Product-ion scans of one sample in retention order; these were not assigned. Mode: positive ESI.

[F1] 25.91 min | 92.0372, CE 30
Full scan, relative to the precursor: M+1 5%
Mass: 52.019 55.432 57.060 61.300 66.649 89.002
Relative intensity: 100 24 25 26 26 80

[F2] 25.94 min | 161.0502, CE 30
Mass: 55.935 78.950 96.961 97.991 101.950 114.956 114.971 116.002 116.974 119.960 120.023 137.987 138.034 138.986 161.050
Relative intensity: 8 15 9 11 85 18 34 7 8 16 22 100 72 10 26

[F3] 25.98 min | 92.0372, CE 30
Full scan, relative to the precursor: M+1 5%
Mass: 52.019 55.106 87.284 89.003
Relative intensity: 96 25 26 100

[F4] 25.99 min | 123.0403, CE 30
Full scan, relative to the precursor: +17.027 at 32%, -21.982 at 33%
Mass: 72.937 81.946 90.948 95.049 100.024 113.964
Relative intensity: 91 39 42 100 57 38

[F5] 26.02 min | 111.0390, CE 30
Mass: 55.055 77.999 78.999 87.005 88.005 97.010
Relative intensity: 8 13 25 10 100 17

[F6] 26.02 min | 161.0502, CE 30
Mass: 55.935 56.944 78.950 96.961 97.992 101.950 108.037 114.956 114.971 116.002 119.961 120.024 132.968 132.978 137.987 138.034 138.986 161.050
Relative intensity: 6 5 19 10 11 85 4 20 32 10 27 16 6 9 100 69 8 11

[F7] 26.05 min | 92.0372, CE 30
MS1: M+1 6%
Mass: 52.019 52.486 82.296 89.002 90.001
Relative intensity: 43 17 19 100 23

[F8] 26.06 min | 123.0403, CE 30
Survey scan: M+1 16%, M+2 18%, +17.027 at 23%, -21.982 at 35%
Mass: 67.054 72.937 83.901 90.948 95.049 100.024 113.964 117.966
Relative intensity: 59 78 46 61 63 100 80 77

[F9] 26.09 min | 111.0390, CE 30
Mass: 77.999 78.999 87.005 88.005 97.010 106.004
Relative intensity: 9 16 11 100 17 9

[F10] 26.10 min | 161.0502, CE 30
Mass: 55.935 78.950 96.961 97.992 101.950 114.956 114.971 119.961 120.023 132.968 134.013 137.987 138.034 138.986 161.050
Relative intensity: 6 15 7 8 77 17 34 30 13 6 7 100 81 11 25

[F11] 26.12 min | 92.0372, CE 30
Mass: 52.018 60.368 75.399 80.603 89.002
Relative intensity: 43 17 15 17 100

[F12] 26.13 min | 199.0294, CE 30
Mass: 74.096 74.887 79.880 81.070 100.076 106.992 110.017 111.968 113.984 121.102 125.002 139.963 157.974 158.004
Relative intensity: 90 38 37 37 60 63 36 37 61 47 41 36 76 100

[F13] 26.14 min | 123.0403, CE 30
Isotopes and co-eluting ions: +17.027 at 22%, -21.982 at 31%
Mass: 67.054 72.937 81.071 81.946 95.049 100.025 113.963 117.966
Relative intensity: 56 93 100 49 70 70 59 69

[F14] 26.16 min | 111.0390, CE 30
Mass: 69.070 77.999 78.999 88.005 97.010 106.004
Relative intensity: 7 7 15 100 12 7

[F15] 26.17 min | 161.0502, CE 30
Mass: 55.935 78.950 96.869 96.961 97.992 101.950 103.111 114.956 114.971 116.002 119.961 120.024 132.967 134.012 137.987 138.034 138.986 161.051
Relative intensity: 5 18 5 7 10 79 5 15 28 7 24 17 5 5 100 68 7 22

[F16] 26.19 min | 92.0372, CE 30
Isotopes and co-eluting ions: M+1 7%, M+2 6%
Mass: 52.019 57.319 73.655 89.002
Relative intensity: 58 25 24 100

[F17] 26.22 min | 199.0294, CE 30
Mass: 69.070 74.097 83.086 90.026 100.076 106.992 125.003 156.997 158.003
Relative intensity: 52 100 48 27 31 80 49 35 72

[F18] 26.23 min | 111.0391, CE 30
Mass: 52.076 78.999 88.005 97.009
Relative intensity: 7 19 100 16

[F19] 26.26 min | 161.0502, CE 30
Mass: 55.935 76.068 78.950 96.961 97.991 101.950 114.956 114.971 116.002 119.961 120.024 132.967 137.987 138.034 138.986 153.037 161.050
Relative intensity: 7 4 16 10 9 70 11 21 8 20 14 5 100 69 7 4 18

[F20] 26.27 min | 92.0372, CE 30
Mass: 52.018 60.075 79.997 89.002
Relative intensity: 51 23 31 100

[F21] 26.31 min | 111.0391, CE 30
Mass: 55.055 78.999 87.005 88.005 97.009
Relative intensity: 9 14 13 100 15

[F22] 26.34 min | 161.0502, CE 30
Mass: 78.950 96.961 97.992 101.950 114.956 114.971 116.002 119.960 120.024 137.987 138.034 138.986 161.051
Relative intensity: 18 11 7 64 10 24 8 22 15 100 63 9 21

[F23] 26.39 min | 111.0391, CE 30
Mass: 88.005 88.953 97.010
Relative intensity: 100 10 11

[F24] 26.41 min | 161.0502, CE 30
Mass: 65.004 78.950 96.961 97.992 101.950 114.956 114.971 116.002 119.960 120.023 131.974 132.969 137.987 138.034 138.986 161.050
Relative intensity: 4 18 8 8 71 15 24 7 23 13 7 5 100 54 12 20

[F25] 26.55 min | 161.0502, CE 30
Mass: 78.950 96.961 97.991 98.982 101.950 114.957 114.971 116.002 119.961 120.023 137.987 138.034 138.986 161.050
Relative intensity: 13 10 7 4 68 8 24 6 20 11 100 48 11 14

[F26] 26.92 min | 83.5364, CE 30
Mass: 53.014 59.900 63.022 72.028
Relative intensity: 79 62 78 100

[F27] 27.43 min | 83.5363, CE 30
Mass: 59.046 63.023 70.041 72.028
Relative intensity: 48 41 55 100

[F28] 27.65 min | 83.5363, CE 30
Mass: 56.050 63.023 68.883 72.028
Relative intensity: 100 77 69 95

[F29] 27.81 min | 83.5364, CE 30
Mass: 69.476 71.530
Relative intensity: 100 97

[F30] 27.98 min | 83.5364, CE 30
Mass: 66.178 72.028 78.915
Relative intensity: 87 100 90

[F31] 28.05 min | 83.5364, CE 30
Mass: 53.950 67.681
Relative intensity: 96 100

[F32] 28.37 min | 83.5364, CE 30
Mass: 53.333 68.753 70.968 71.530 72.027
Relative intensity: 78 82 75 100 74

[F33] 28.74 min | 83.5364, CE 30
Mass: 60.709 71.131
Relative intensity: 100 100

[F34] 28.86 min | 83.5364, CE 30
Mass: 56.000 59.879
Relative intensity: 80 100

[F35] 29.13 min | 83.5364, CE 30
Mass: 63.023 65.870 65.957 71.434 71.529 73.584 78.376 78.868
Relative intensity: 100 72 74 84 86 73 80 79

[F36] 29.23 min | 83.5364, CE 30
Mass: 58.134 63.647 67.973
Relative intensity: 91 100 89

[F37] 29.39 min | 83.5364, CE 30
Mass: 52.558 56.762 72.028
Relative intensity: 84 80 100

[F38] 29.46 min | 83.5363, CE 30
Mass: 63.047 67.123 69.067
Relative intensity: 93 92 100

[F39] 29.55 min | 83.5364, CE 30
Mass: 57.757
Relative intensity: 100

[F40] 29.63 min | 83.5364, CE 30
Mass: 54.533 74.112
Relative intensity: 87 100

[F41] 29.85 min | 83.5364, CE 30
Mass: 50.619 52.631 72.028 72.944
Relative intensity: 90 85 100 93

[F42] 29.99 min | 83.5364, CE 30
Mass: 71.419 71.839 76.703
Relative intensity: 98 95 100

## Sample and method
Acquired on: Thermo Q Exactive Orbitrap
Study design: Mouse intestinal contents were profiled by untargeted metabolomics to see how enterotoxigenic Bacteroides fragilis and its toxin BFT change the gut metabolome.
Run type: pooled QC
Sample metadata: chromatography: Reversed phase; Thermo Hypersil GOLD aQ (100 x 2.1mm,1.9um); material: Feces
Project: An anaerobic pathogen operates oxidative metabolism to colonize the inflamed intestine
